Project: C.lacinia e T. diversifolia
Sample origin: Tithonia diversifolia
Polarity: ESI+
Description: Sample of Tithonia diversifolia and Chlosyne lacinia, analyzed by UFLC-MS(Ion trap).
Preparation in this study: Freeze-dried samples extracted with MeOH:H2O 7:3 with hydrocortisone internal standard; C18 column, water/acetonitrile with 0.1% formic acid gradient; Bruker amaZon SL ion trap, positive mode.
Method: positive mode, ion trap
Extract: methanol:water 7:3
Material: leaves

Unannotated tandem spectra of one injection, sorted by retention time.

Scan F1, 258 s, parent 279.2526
moz = [149.1072,219.1483,205.1167,201.1393,261.2010,243.1180,149.9610,167.1288,218.2107]
i = [999,750,477,217,123,95,66,42,39]

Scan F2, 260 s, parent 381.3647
moz = [243.1623,261.1871,215.2017,181.1630,225.1845,197.2012,275.2481,201.1510,279.1581,187.1741,163.1779,293.1778,159.1716,363.2046,247.1976,257.0717,161.0600,149.1266]
i = [999,493,304,294,284,280,212,166,127,94,94,93,91,83,81,63,55,54]

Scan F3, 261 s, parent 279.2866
moz = [149.1112,219.1301,205.0928,201.1842,209.1199,251.2972,243.0167,233.1794,215.1793]
i = [999,909,426,80,58,39,37,35,33]

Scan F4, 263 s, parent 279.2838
moz = [149.1274,219.0873,205.1748,201.1468,261.1572]
i = [999,780,317,192,64]

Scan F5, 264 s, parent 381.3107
moz = [243.1730,261.1724,215.2148,197.1670,225.1662,201.1574,187.1767,181.1461,275.1638,171.1970,199.2001,169.1830,161.1707,293.2536,149.1794,173.1345,159.1617,233.2333]
i = [999,754,599,569,290,287,169,169,156,130,130,125,119,117,108,103,96,91]

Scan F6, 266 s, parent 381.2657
moz = [243.1881,261.2020,215.2229,225.1774,181.1208,197.1664,169.1954,187.1759,201.1843,199.1281,275.2087,157.1546,257.1998,179.1420,184.2354,165.0845,163.1193,229.1737]
i = [999,500,398,310,284,241,227,220,188,171,159,152,105,91,87,81,81,67]

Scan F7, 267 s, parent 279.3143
moz = [149.1013,219.0992,205.1426,201.1434,261.2672,187.2125]
i = [999,747,512,182,89,40]

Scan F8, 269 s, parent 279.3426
moz = [149.1351,219.1322,205.1451,201.1265,191.1496,223.2664,197.1173,163.1167]
i = [999,904,513,275,67,51,44,41]

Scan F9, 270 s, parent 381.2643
moz = [261.1915,243.2137,215.1579,197.1683,225.1772,275.2119,201.1720,181.1204,169.1771,179.1818,205.1720,279.3270,171.1768,173.2050,247.1945,161.1630,199.1935,293.1644]
i = [999,965,758,487,441,435,425,367,290,224,204,181,150,147,144,143,138,93]

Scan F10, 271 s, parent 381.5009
moz = [243.1921,215.2189,261.1943,275.2523,197.1812,181.1908,225.1470,233.1613,363.2656,201.1707,187.2291,199.2140,293.1513,205.2441,163.1748,173.1754,301.1172,161.1043]
i = [999,468,405,323,281,246,215,172,141,141,129,129,93,91,87,86,74,64]

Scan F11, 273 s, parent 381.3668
moz = [243.1878,197.1864,261.2241,225.2060,215.1472,199.1132,201.1240,293.2505,247.1407,173.2012,181.1712,275.1285,161.2072,327.2739,169.1836,279.1895,205.2356,217.1602]
i = [999,905,770,571,559,214,210,210,207,207,197,180,179,173,164,147,126,117]

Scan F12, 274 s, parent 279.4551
moz = [149.1270,219.1223,205.1676,201.1318,243.1921,261.1795,219.8092,121.0282,223.1481,215.1985]
i = [999,947,652,316,78,43,42,35,33,30]

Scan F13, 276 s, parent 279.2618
moz = [149.1424,219.1449,205.1183,201.0980,204.8481,215.1589,191.1482,223.0727,237.2108,261.0547,217.2731]
i = [999,787,450,160,100,70,60,60,36,34,30]

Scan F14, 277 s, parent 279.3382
moz = [149.1246,219.0919,205.1204,201.1486,223.1240,215.1549]
i = [999,756,375,137,82,56]

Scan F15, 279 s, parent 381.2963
moz = [243.1332,261.1793,215.1768,225.1895,197.2066,275.1563,187.2131,199.1905,201.1768,181.1774,169.1983,179.1719,293.1845,161.2006,163.1307,233.2413,247.2317,279.2460]
i = [999,714,592,495,480,419,276,262,260,256,208,199,190,190,175,155,147,123]

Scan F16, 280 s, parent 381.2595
moz = [243.1673,261.1799,215.2065,197.2078,225.1556,181.1665,201.1287,275.2032,293.2532,187.1871,163.1582,199.1695,363.3184,205.1820,169.1419,279.1973,229.1322,171.1525]
i = [999,792,475,447,412,360,344,287,265,170,163,150,146,146,137,125,110,104]

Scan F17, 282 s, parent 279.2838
moz = [149.1276,219.1180,205.1737,201.1429,223.1292,261.1845,246.2106,107.1480]
i = [999,609,486,90,79,79,44,35]

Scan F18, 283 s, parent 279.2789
moz = [219.1228,149.1150,205.1666,201.1530,243.1788,261.2021,246.1311,229.1796,223.1633,145.1167]
i = [999,644,282,229,101,95,48,45,39,37]

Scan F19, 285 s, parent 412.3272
moz = [295.1454,263.2564,259.1458,241.1125,245.2172,277.1235,197.1851,217.1565,145.0940,215.1819,127.1712,169.1593,353.1688,209.1817,364.1808,280.2340,163.1272,139.1702]
i = [999,875,712,384,288,275,213,213,204,161,160,151,129,107,96,91,80,79]

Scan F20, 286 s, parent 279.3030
moz = [219.1306,149.1375,205.1333,201.1496,167.2104,223.1171,116.1171,182.2105]
i = [999,948,255,88,80,41,40,36]

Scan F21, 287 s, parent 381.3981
moz = [215.1811,261.1915,243.1997,225.1686,197.1808,201.1801,199.1336,181.1731,293.1989,275.2106,187.2423,165.1281,171.1749,173.1708,247.1675,257.1812,233.1554,349.2101]
i = [999,952,848,519,474,272,241,239,229,223,219,211,199,135,129,128,115,112]

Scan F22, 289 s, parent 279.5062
moz = [149.1303,219.1263,205.1353,201.1514,261.1734,260.9318,215.1196]
i = [999,884,777,373,109,62,58]

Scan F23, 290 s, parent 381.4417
moz = [243.1727,261.1530,215.1879,225.1547,275.1984,197.1775,201.1554,173.2153,199.1541,181.2221,163.1432,187.1984,179.1501,159.1735,161.2090,217.2737,293.1606,165.1428]
i = [999,897,822,499,478,341,296,252,224,207,202,194,193,163,139,125,125,117]

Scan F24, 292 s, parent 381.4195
moz = [243.1962,261.2006,215.1700,275.1585,181.1593,197.1463,225.1883,187.1820,201.1941,163.1721,169.2020,293.1741,171.1985,279.1595,199.1498,247.2523,149.1561,257.1720]
i = [999,635,427,355,309,260,195,165,149,137,137,126,124,119,108,103,98,92]

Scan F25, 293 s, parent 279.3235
moz = [149.1319,205.1135,219.1576,201.1110,191.1433,261.1747,188.2420,181.1168]
i = [999,829,694,120,64,61,46,35]

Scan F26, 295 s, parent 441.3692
moz = [423.3040,405.2594,301.2549,179.1458,231.1506,361.3608,387.2887,249.1241,283.2173,223.1924,173.1309,265.1619,187.2072,395.1796,203.1192,337.2730,385.3243,186.8358]
i = [999,539,312,307,249,194,192,186,174,170,166,150,138,134,133,131,128,127]

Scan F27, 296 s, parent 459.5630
moz = [193.2300,249.1298,441.3010,175.2221,231.1154,423.2845,367.2358,385.2433,403.2423,328.3680,253.0546,349.1482,151.0858,211.0509]
i = [999,537,405,352,162,112,85,73,60,53,45,39,31,30]

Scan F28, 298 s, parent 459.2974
moz = [193.2451,249.1092,441.3547,231.0924,405.2746,423.2752,385.2556,305.0235,295.2153,245.1762,251.3045,235.2826,349.0567,263.2419,398.3049,361.1802,367.1483,355.2728]
i = [999,551,464,362,147,119,116,83,65,60,58,46,46,46,39,37,35,31]

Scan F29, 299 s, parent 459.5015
moz = [193.2364,249.1139,175.1757,441.1558,230.9232,423.2503,403.2558,319.3073,367.2088,297.3018,441.3711,267.0698,253.1045,206.1795,289.1482,231.1290,405.2372,187.1168]
i = [999,472,264,168,104,96,92,90,78,76,71,58,57,56,55,53,41,40]

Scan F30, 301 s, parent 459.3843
moz = [193.2256,249.1478,441.3347,211.2465,231.1144,343.3358,405.1061,206.0232,273.2011,423.2877,139.1481,182.9616,379.3026,327.3357,267.1715,249.8750,135.1659,213.0232]
i = [999,675,280,177,158,136,136,108,94,90,85,80,59,57,48,37,36,35]

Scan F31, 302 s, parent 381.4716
moz = [215.2174,243.1791,261.2576,225.2133,197.2157,201.2183,217.0858,247.2553,173.1390,257.0950,169.1968,199.1707,275.2114,177.1343,279.1921,331.2118,179.1480,161.1920]
i = [999,874,503,494,402,199,193,182,179,175,164,143,142,137,133,133,131,131]

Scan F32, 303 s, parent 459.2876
moz = [193.2401,249.1169,441.2960,385.2745,175.1890,231.0992,137.1795,373.2107,243.3045,405.3723,217.2419,221.1859,423.2548,235.2731,415.1796,367.2562,187.1485,211.1169]
i = [999,454,281,254,204,188,125,99,88,78,58,52,42,42,40,39,33,32]

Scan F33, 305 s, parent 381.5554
moz = [243.1717,261.1898,215.1779,201.1850,181.1807,197.1714,225.1988,275.1600,279.2228,293.2119,173.2020,233.2318,187.1750,163.1411,169.1976,199.1563,161.0921,363.2288]
i = [999,869,524,352,325,317,311,283,237,225,215,178,176,155,129,128,123,114]

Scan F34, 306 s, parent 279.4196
moz = [149.1036,219.1472,205.1275,201.1135]
i = [999,702,226,157]

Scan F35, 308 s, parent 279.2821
moz = [149.1169,219.1436,205.0715,201.1103,163.1789]
i = [999,798,335,102,33]

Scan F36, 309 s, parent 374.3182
moz = [321.1631,339.2262,127.1415,217.1739,199.1611,195.0941,303.1154,231.1663,171.1668,249.1633,157.1652,213.0671,266.1460,235.1213,181.1502,245.1791,273.1396,109.1353]
i = [999,682,514,318,282,253,238,228,195,147,144,135,132,115,109,108,76,72]

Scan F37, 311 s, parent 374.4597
moz = [321.1571,339.1664,127.1708,231.1459,303.1956,217.1116,199.1748,195.0345,189.0810,181.1226,171.1881,129.1561,173.1094,105.1351,229.1084,322.0968,249.1003,340.8047]
i = [999,829,721,502,331,318,221,190,186,122,118,102,100,93,87,78,78,65]

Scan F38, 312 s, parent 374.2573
moz = [339.1740,321.1798,231.1425,217.1358,303.1326,195.1525,189.1799,199.1199,171.1562,145.1111,249.1566,245.1427,213.2009,143.1497,235.1525,230.1170,173.1231,341.1799]
i = [999,990,487,377,256,215,210,210,183,171,163,143,114,90,88,86,84,67]

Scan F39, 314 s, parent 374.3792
moz = [321.1733,339.1933,303.1450,231.1087,217.1640,199.1636,195.1754,157.1999,129.1600,248.0536,171.1285,249.0602,235.1880,266.0562,245.1284,213.1513,356.4297,187.1482]
i = [999,669,620,499,430,376,165,154,147,119,111,100,76,76,69,63,51,46]

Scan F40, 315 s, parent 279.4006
moz = [219.1610,149.1143,205.1560,201.1486,261.0377,223.1562]
i = [999,767,369,309,59,54]

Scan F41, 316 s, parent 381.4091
moz = [243.1630,261.1824,215.2071,197.1716,275.1741,181.1718,225.1357,199.2343,293.1649,173.1949,169.1569,187.2213,279.1667,201.1943,221.1514,161.1227,247.2773,363.2178]
i = [999,792,718,311,307,257,252,182,179,179,127,113,111,106,99,97,92,79]

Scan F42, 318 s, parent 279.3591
moz = [149.1142,219.1214,205.1203,201.1974,191.1197,261.2021,215.1913,243.1493]
i = [999,519,384,123,63,59,59,37]

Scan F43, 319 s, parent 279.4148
moz = [219.1428,149.1071,205.1104,201.1181,183.1483,261.1968]
i = [999,738,599,103,46,35]

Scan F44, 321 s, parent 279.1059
moz = [149.0931,219.1145,205.1906,261.2709,267.0543,201.1193,243.1624,215.2287,191.2112,167.1796,195.1795,175.0541,223.2729]
i = [999,675,351,160,84,81,79,63,63,43,39,35,34]

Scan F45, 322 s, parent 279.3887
moz = [149.1271,219.1329,205.1477,201.1066,261.3151,191.0983]
i = [999,843,761,273,78,42]

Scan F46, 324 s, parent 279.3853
moz = [219.1259,149.1084,205.1450,201.1223,261.1394,223.1481,233.1797]
i = [999,709,243,167,44,41,31]

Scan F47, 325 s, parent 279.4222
moz = [219.1621,149.1283,205.1996,201.1261,251.0858,191.1427]
i = [999,962,319,228,62,36]

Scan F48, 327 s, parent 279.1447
moz = [219.0852,149.1631,205.1606,201.1104,261.2490,249.1796,215.1794,243.2418,223.2247,211.2105,233.1062]
i = [999,654,318,175,123,78,52,48,46,34,34]

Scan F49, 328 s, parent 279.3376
moz = [219.1352,149.0908,205.1126,201.1392,261.2671,243.2077,199.2418,223.1801]
i = [999,925,380,230,46,36,36,33]

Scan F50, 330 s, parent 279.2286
moz = [219.1375,149.1104,205.1532,201.1322,261.3072,261.0565,167.0544,187.2420,209.0857,173.1481]
i = [999,719,312,76,73,67,55,43,43,35]

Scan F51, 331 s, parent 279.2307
moz = [149.1299,219.1422,205.1196,223.1927,261.1794,201.0436,231.0859]
i = [999,929,406,92,75,67,32]

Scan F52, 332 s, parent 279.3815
moz = [149.1305,219.1581,205.1406,201.1119,261.2050,167.1794,247.1486]
i = [999,796,566,197,94,73,34]

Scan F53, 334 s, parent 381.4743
moz = [243.1888,261.1918,215.1860,181.1933,197.2087,225.1942,275.2024,169.1766,201.1208,173.1635,293.2284,199.2172,279.1948,163.1581,233.1995,159.1943,145.1854,221.1633]
i = [999,708,603,393,346,290,224,190,180,170,159,133,100,100,89,85,83,80]

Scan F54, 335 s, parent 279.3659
moz = [219.1249,149.1368,205.1421,201.1559,251.1794,233.2457,237.2108]
i = [999,812,383,162,54,34,32]

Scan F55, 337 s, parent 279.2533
moz = [219.0995,149.1377,205.1470,201.1238,204.8103,261.1355,243.2268]
i = [999,835,359,137,98,50,41]

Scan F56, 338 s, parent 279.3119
moz = [219.1495,149.0906,205.1598,201.0417,261.1877]
i = [999,728,397,174,61]

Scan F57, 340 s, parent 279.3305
moz = [219.1062,149.1293,205.0957,201.0143,173.1791,187.2108,243.1792,261.2417]
i = [999,624,390,124,38,35,33,30]

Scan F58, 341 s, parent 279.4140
moz = [149.1024,219.1046,205.1326,201.0961,261.1794,204.8224,237.2034,243.1169,215.1667,225.1794,220.1793]
i = [999,779,387,111,107,103,52,48,47,41,37]

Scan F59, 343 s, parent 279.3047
moz = [219.1280,149.1006,205.1112,201.1624,261.1853,204.1183,223.1169,193.1336,243.2421,205.2545,220.1799]
i = [999,586,327,138,76,58,44,40,38,36,36]

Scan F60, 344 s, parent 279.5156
moz = [219.1552,149.1013,205.1310,201.1079,261.1376,137.1812,191.0823,223.0807,150.8045,181.0859]
i = [999,907,424,140,87,67,55,54,44,35]

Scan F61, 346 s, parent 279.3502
moz = [149.0923,219.1104,205.0981,201.1432,215.1482]
i = [999,828,410,187,43]

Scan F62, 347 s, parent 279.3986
moz = [219.1367,149.1482,205.1240,201.1995,261.1746]
i = [999,734,347,234,60]

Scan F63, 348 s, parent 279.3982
moz = [219.0901,149.1026,205.1039,201.1189,219.2205,159.0847,193.1363,215.0860,212.9916]
i = [999,776,419,85,73,46,41,38,34]

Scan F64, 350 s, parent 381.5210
moz = [243.1667,261.1855,225.2052,215.1740,275.2022,201.1465,181.1529,205.1518,187.2079,179.1697,293.2258,149.1940,165.1822,247.1954,197.2248,173.1356,279.2076,233.2018]
i = [999,581,400,350,302,230,190,166,154,144,135,129,121,107,105,97,92,91]

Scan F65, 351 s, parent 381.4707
moz = [243.1858,261.2059,215.1376,197.1535,275.1612,199.1978,225.1521,181.2004,293.2261,187.1855,201.2157,233.1615,145.1879,279.2213,184.2137,149.0647,173.1694,363.3258]
i = [999,631,567,416,381,346,269,240,229,175,173,134,119,119,100,93,82,77]

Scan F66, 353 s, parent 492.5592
moz = [191.2279,209.2018,439.2551,231.1479,457.2926,249.0975,403.2267]
i = [999,183,169,107,89,67,34]

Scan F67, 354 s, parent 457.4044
moz = [191.2392,439.2595,209.2491,231.1011,421.1954,403.3739,249.0810,319.2423,172.9919,395.2776,372.4019]
i = [999,423,386,166,139,57,37,34,33,32,30]

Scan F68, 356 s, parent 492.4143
moz = [191.2309,209.2151,231.1360,439.2693,457.3085,249.1067,421.2891,475.2692]
i = [999,229,207,163,137,115,93,38]

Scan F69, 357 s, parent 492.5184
moz = [191.2226,209.2633,439.3193,457.2507,249.1002,231.1573,213.1074,143.1159]
i = [999,227,182,138,117,93,51,48]

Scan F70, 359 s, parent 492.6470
moz = [191.2206,439.2899,457.2677,209.1911,249.1356,421.2847,231.1594]
i = [999,160,149,133,60,52,44]

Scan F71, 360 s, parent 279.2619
moz = [219.1365,149.1151,205.1755,201.1346,261.2076,243.1639,226.2420,244.1170,185.1170]
i = [999,928,475,175,79,72,49,37,32]

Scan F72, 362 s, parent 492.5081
moz = [191.2383,209.2244,457.3362,249.1460,439.2901,173.2108,231.0928,461.6807,421.1497,474.2982,311.1794]
i = [999,303,148,135,118,59,55,39,37,34,34]

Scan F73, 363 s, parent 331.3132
moz = [313.2043,287.2039,151.1755,189.1523,161.1393,285.2191,255.1798,281.1694,243.1803,163.1303,259.2762,119.1299,269.1725,249.1724,301.1840,173.1785,227.1432]
i = [999,874,364,332,142,94,93,90,80,56,49,48,46,41,37,34,31]

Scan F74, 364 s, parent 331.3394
moz = [313.2384,287.2195,151.1690,285.1796,189.2072,255.2026,243.1905,281.2023,271.2324,119.1580,163.1858,249.1705]
i = [999,622,399,227,171,115,113,106,71,59,40,30]
